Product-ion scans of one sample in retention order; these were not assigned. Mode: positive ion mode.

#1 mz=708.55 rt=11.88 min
115.11   322 | 147.11   297 | 158.97   285 | 200.95   650 | 226.95   606 | 251.04   297 | 301.99   309 | 318.05   309 | 362.92   396 | 368.90   328 | 371.16   278 | 383.14   514 | 397.23   278 | 413.19   303 | 439.20   2042 | 440.20   873 | 495.27   10000 | 496.27   2827 | 497.27   625 | 551.33   4609 | 552.33   2216 | 553.33   520 | 607.39   2488 | 608.40   1207 | 608.48   278 | 640.43   285 | 655.15   316 | 663.45   5469 | 664.46   2061 | 665.46   508 | 666.45   433 | 704.47   408 | 705.42   402 | 705.52   446 | 708.51   8389 | 708.63   297

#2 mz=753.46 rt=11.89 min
116.08   367 | 119.08   465 | 122.09   385 | 158.97   421 | 226.95   1853 | 230.94   546 | 268.96   439 | 283.27   430 | 294.94   725 | 329.20   376 | 336.94   385 | 356.98   475 | 417.14   403 | 422.24   367 | 422.28   403 | 423.30   439 | 424.29   439 | 430.91   662 | 446.88   457 | 524.01   403 | 530.99   385 | 566.89   367 | 614.83   367 | 667.12   385 | 673.91   421 | 679.78   412 | 685.43   10000 | 686.44   3984 | 687.44   2264 | 709.38   3770 | 710.38   1630 | 711.38   1737 | 712.39   1925 | 713.38   430 | 753.42   1432 | 753.53   492

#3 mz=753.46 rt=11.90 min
94.07   406 | 133.98   376 | 158.96   322 | 218.91   330 | 226.95   1050 | 255.93   345 | 348.13   338 | 387.20   322 | 419.27   322 | 430.91   606 | 431.93   368 | 465.21   338 | 550.91   368 | 566.90   498 | 614.39   406 | 681.88   368 | 685.44   10000 | 686.44   5190 | 687.44   1127 | 688.44   468 | 693.35   529 | 695.33   322 | 696.21   360 | 709.38   2629 | 710.39   1357 | 711.38   1802 | 712.39   1526 | 713.40   468 | 716.44   330 | 739.03   406 | 749.53   345 | 749.91   322 | 750.01   360 | 751.63   322 | 753.43   1135 | 753.74   376

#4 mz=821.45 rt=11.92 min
97.31   408 | 135.09   826 | 157.09   510 | 158.96   846 | 159.10   449 | 161.11   887 | 162.12   805 | 164.12   449 | 226.95   703 | 242.93   387 | 263.13   428 | 362.92   836 | 374.81   408 | 421.77   398 | 431.91   469 | 466.24   408 | 483.95   387 | 486.28   398 | 488.32   785 | 488.84   408 | 490.24   540 | 498.90   418 | 517.88   418 | 638.87   387 | 645.41   449 | 671.87   418 | 675.66   489 | 685.13   479 | 685.44   10000 | 686.44   3354 | 687.44   2090 | 688.44   714 | 726.47   489 | 753.42   449 | 807.98   449 | 821.43   683

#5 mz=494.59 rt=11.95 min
89.40   158 | 158.96   686 | 226.25   183 | 226.54   199 | 226.95   2522 | 227.95   183 | 242.28   195 | 249.16   166 | 254.14   203 | 270.31   179 | 290.42   162 | 292.96   162 | 294.94   175 | 326.87   207 | 330.24   191 | 351.80   223 | 357.15   398 | 362.21   231 | 362.93   426 | 362.98   191 | 409.10   195 | 414.95   187 | 427.93   252 | 439.01   191 | 447.78   195 | 447.91   183 | 455.34   211 | 465.80   240 | 471.80   374 | 488.88   183 | 489.98   248 | 491.68   187 | 492.68   195 | 493.01   187 | 494.57   10000 | 494.66   162

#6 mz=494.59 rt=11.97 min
90.99   119 | 135.02   165 | 158.99   302 | 190.93   116 | 199.12   146 | 226.98   1962 | 227.99   229 | 234.51   119 | 242.32   140 | 243.32   168 | 283.03   116 | 289.20   113 | 294.99   143 | 315.07   116 | 330.93   137 | 337.84   143 | 345.78   125 | 356.97   119 | 357.20   116 | 357.94   180 | 362.98   650 | 376.82   119 | 390.14   168 | 430.97   198 | 452.46   122 | 453.46   128 | 453.84   116 | 460.35   171 | 490.01   177 | 490.66   122 | 491.61   119 | 492.58   119 | 492.63   125 | 494.63   10000 | 494.72   223 | 494.84   171

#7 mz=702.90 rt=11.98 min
111.13   548 | 123.65   950 | 133.01   511 | 158.99   4580 | 226.98   10000 | 227.99   560 | 294.98   743 | 306.94   548 | 345.21   524 | 361.14   511 | 362.98   3240 | 430.98   7578 | 431.98   901 | 434.00   621 | 437.25   511 | 466.60   573 | 480.58   560 | 495.34   3813 | 498.97   1096 | 551.41   1316 | 566.97   1328 | 568.97   548 | 607.48   1547 | 620.50   597 | 634.96   682 | 663.55   2485 | 667.98   511 | 670.05   706 | 685.52   1304 | 686.59   511 | 699.11   536 | 699.32   621 | 699.59   865 | 700.08   511 | 702.51   3606 | 702.96   1194

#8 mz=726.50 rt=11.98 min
685.53   10000 | 686.54   4536 | 687.54   1152 | 688.54   215

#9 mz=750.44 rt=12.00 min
158.99   872 | 159.01   780 | 173.05   780 | 200.98   566 | 203.09   642 | 216.95   933 | 226.99   1132 | 269.01   657 | 274.13   703 | 294.98   703 | 387.26   612 | 389.91   657 | 424.84   673 | 455.36   765 | 495.36   811 | 498.98   902 | 566.97   1437 | 569.60   596 | 595.71   642 | 683.09   581 | 684.01   734 | 685.53   10000 | 685.63   596 | 685.75   703 | 686.53   2998 | 687.54   2583 | 709.48   8301 | 710.49   4526 | 711.42   612 | 711.48   5381 | 712.48   3242 | 746.96   963 | 747.59   642 | 747.63   581 | 747.96   1254 | 750.61   1238

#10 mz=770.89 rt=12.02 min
90.96   495 | 91.68   527 | 98.69   484 | 129.99   473 | 149.40   473 | 156.99   452 | 158.96   2549 | 226.95   10000 | 227.95   871 | 228.95   677 | 237.14   570 | 294.94   1279 | 301.16   430 | 331.19   462 | 362.93   2194 | 363.13   462 | 366.89   516 | 379.94   505 | 430.91   2732 | 432.91   430 | 463.37   441 | 498.90   3796 | 542.32   430 | 566.89   1677 | 568.90   473 | 598.56   430 | 598.79   484 | 634.87   1613 | 635.87   1011 | 686.45   473 | 701.35   430 | 701.40   688 | 702.87   753 | 703.14   452 | 709.39   527 | 770.82   591

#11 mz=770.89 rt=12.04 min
52.18   620 | 106.58   656 | 108.08   596 | 158.96   3110 | 161.53   548 | 226.95   10000 | 227.96   560 | 263.13   596 | 292.96   524 | 294.94   811 | 298.96   692 | 300.51   596 | 305.15   584 | 308.00   608 | 321.21   548 | 362.93   4004 | 366.25   596 | 389.33   548 | 403.97   536 | 430.91   4624 | 432.94   763 | 438.27   656 | 498.90   6855 | 499.91   942 | 566.89   2754 | 567.89   870 | 568.88   608 | 634.88   3350 | 635.88   1168 | 636.88   632 | 701.42   727 | 706.46   536 | 727.40   584 | 767.45   536 | 768.27   572 | 770.84   882

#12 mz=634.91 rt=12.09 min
50.15   385 | 59.98   430 | 66.51   324 | 90.97   468 | 108.95   392 | 131.74   347 | 158.96   3811 | 226.95   8550 | 227.95   370 | 228.96   574 | 261.37   340 | 294.94   1796 | 311.90   355 | 359.13   355 | 362.61   332 | 362.93   10000 | 363.93   664 | 364.92   438 | 401.95   407 | 406.72   347 | 428.70   347 | 430.92   7065 | 431.92   815 | 482.54   453 | 494.54   392 | 496.33   400 | 498.84   324 | 498.90   1676 | 566.89   1268 | 570.40   355 | 598.39   340 | 614.75   483 | 631.44   483 | 632.44   430 | 632.53   392 | 634.88   974

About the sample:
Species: Cyanobacteria
Acquired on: maXis
Preparation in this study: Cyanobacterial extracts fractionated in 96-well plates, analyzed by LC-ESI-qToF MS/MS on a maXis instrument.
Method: LC-ESI-qToF MS/MS, maXis
Dataset: Cyanobacteria
MassIVE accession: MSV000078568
